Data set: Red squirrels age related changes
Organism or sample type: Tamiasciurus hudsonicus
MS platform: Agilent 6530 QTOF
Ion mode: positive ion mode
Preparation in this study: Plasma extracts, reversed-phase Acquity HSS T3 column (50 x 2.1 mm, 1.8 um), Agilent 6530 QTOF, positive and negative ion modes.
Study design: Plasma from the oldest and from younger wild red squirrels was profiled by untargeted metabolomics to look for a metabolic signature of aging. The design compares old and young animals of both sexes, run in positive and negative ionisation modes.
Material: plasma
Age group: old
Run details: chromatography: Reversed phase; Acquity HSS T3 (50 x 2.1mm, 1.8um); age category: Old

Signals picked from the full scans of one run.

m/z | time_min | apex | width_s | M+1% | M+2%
313.236 | 19.02 | 3.4e3 | 5 | 26 | -
369.202 | 19.02 | 2.9e3 | 6 | - | -
191.180 | 19.03 | 1.7e4 | 5 | 16 | -
209.190 | 19.03 | 1.3e4 | 4 | 15 | -
223.206 | 19.03 | 9.7e3 | 3 | 20 | -
135.117 | 19.03 | 7.6e3 | 5 | 17 | -
295.224 | 19.03 | 4.9e3 | 4 | - | -
244.228 | 19.03 | 4.3e3 | 5 | - | -
339.214 | 19.04 | 5.7e3 | 5 | 24 | -
197.118 | 19.05 | 4.3e3 | 5 | - | -
219.102 | 19.05 | 2.7e3 | 5 | - | -
412.306 | 19.05 | 4.3e3 | 5 | - | -
253.178 | 19.06 | 3.8e3 | 7 | - | -
461.321 | 19.08 | 3.2e3 | 5 | - | -
519.329 | 19.09 | 1.2e4 | 5 | 36 | -
479.336 | 19.09 | 1.0e4 | 4 | 30 | -
432.258 | 19.09 | 2.8e3 | 6 | 38 | -
319.196 | 19.10 | 4.9e3 | 5 | 22 | -
437.215 | 19.10 | 1.1e4 | 5 | 26 | -
203.179 | 19.10 | 4.1e3 | 6 | - | -
140.994 | 19.11 | 3.1e3 | 30 | - | -
123.004 | 19.11 | 2.7e3 | 71 | - | -
355.220 | 19.11 | 2.6e3 | 6 | - | -
395.206 | 19.12 | 7.6e3 | 5 | - | -
265.178 | 19.12 | 4.8e3 | 7 | 20 | -
479.264 | 19.15 | 3.6e3 | 5 | - | -
512.334 | 19.15 | 3.8e3 | 5 | 38 | -
534.305 | 19.16 | 2.6e3 | 5 | - | -
351.252 | 19.17 | 9.9e3 | 5 | 25 | -
370.294 | 19.17 | 4.4e3 | 5 | 31 | -
533.272 | 19.17 | 3.7e3 | 7 | - | -
303.231 | 19.17 | 3.3e3 | 9 | 29 | -
373.235 | 19.18 | 1.2e4 | 6 | 24 | -
461.257 | 19.18 | 4.1e3 | 7 | - | -
394.295 | 19.19 | 3.6e3 | 6 | - | -
301.142 | 19.20 | 9.2e3 | 4 | - | -
321.206 | 19.20 | 6.2e3 | 4 | - | -
419.208 | 19.20 | 4.3e3 | 6 | 27 | -
777.296 | 19.20 | 4.3e3 | 2 | - | -
365.278 | 19.21 | 1.4e4 | 4 | 23 | -
430.294 | 19.21 | 3.5e3 | 5 | 33 | -
679.951 | 19.22 | 2.9e3 | 4 | - | -
994.223 | 19.22 | 2.7e3 | 6 | - | -
999.096 | 19.23 | 1.8e4 | 10 | - | -
875.196 | 19.23 | 1.2e4 | 10 | - | -
875.319 | 19.23 | 7.5e3 | 10 | - | -
875.464 | 19.23 | 4.8e3 | 5 | - | -
854.564 | 19.23 | 4.3e3 | 2 | 83 | -
979.501 | 19.23 | 3.8e3 | 5 | - | -
985.492 | 19.23 | 3.6e3 | 14 | - | -
856.926 | 19.23 | 2.8e3 | 5 | - | -
700.062 | 19.23 | 2.6e3 | 4 | - | -
777.732 | 19.24 | 1.3e4 | 7 | - | -
979.068 | 19.24 | 6.0e3 | 5 | - | -
854.684 | 19.24 | 5.0e3 | 9 | - | -
985.502 | 19.24 | 3.5e3 | 6 | - | -
981.368 | 19.24 | 3.1e3 | 7 | - | -
994.646 | 19.24 | 2.7e3 | 8 | - | -
755.944 | 19.25 | 1.6e4 | 10 | - | -
777.626 | 19.25 | 1.5e4 | 9 | - | -
777.518 | 19.25 | 1.3e4 | 9 | 79 | -
777.408 | 19.25 | 1.0e4 | 9 | - | -
777.955 | 19.25 | 7.4e3 | 8 | - | -
778.065 | 19.25 | 4.9e3 | 5 | - | -
413.268 | 19.25 | 3.0e3 | 4 | - | -
980.058 | 19.25 | 2.7e3 | 6 | - | -
755.285 | 19.25 | 1.3e4 | 11 | - | -
974.358 | 19.25 | 1.2e4 | 10 | - | -
974.059 | 19.25 | 1.1e4 | 6 | - | -
976.502 | 19.25 | 7.0e3 | 5 | 72 | -
978.781 | 19.25 | 6.5e3 | 9 | - | -
979.212 | 19.25 | 5.7e3 | 8 | 46 | -
979.346 | 19.25 | 4.9e3 | 16 | - | -
756.279 | 19.25 | 4.0e3 | 5 | - | -
979.642 | 19.25 | 3.9e3 | 9 | 62 | -
985.357 | 19.25 | 3.4e3 | 9 | - | -
679.961 | 19.25 | 3.2e3 | 6 | - | -
859.656 | 19.25 | 2.7e3 | 6 | - | -
778.180 | 19.25 | 2.6e3 | 6 | - | -
756.056 | 19.26 | 1.0e4 | 9 | - | -
976.353 | 19.26 | 5.7e3 | 6 | 87 | -
680.154 | 19.26 | 4.3e3 | 9 | - | -
856.675 | 19.26 | 4.1e3 | 8 | - | -
856.806 | 19.26 | 3.9e3 | 8 | - | -
852.939 | 19.26 | 3.9e3 | 7 | - | -
859.421 | 19.26 | 3.1e3 | 4 | - | -
981.790 | 19.26 | 2.9e3 | 5 | - | -
249.183 | 19.27 | 7.7e3 | 5 | - | -
945.613 | 19.27 | 5.8e3 | 7 | - | -
756.373 | 19.27 | 3.0e3 | 4 | - | -
353.231 | 19.28 | 1.3e4 | 5 | 19 | -
978.925 | 19.28 | 6.6e3 | 12 | - | -
947.707 | 19.28 | 4.7e3 | 4 | - | -
680.052 | 19.28 | 3.9e3 | 4 | - | -
223.205 | 19.28 | 3.8e3 | 5 | - | -
950.898 | 19.28 | 3.6e3 | 3 | 74 | -
985.652 | 19.28 | 3.0e3 | 4 | - | -
994.513 | 19.28 | 2.6e3 | 4 | - | -
972.210 | 19.29 | 1.6e4 | 10 | - | -
351.253 | 19.29 | 8.3e3 | 5 | 23 | -
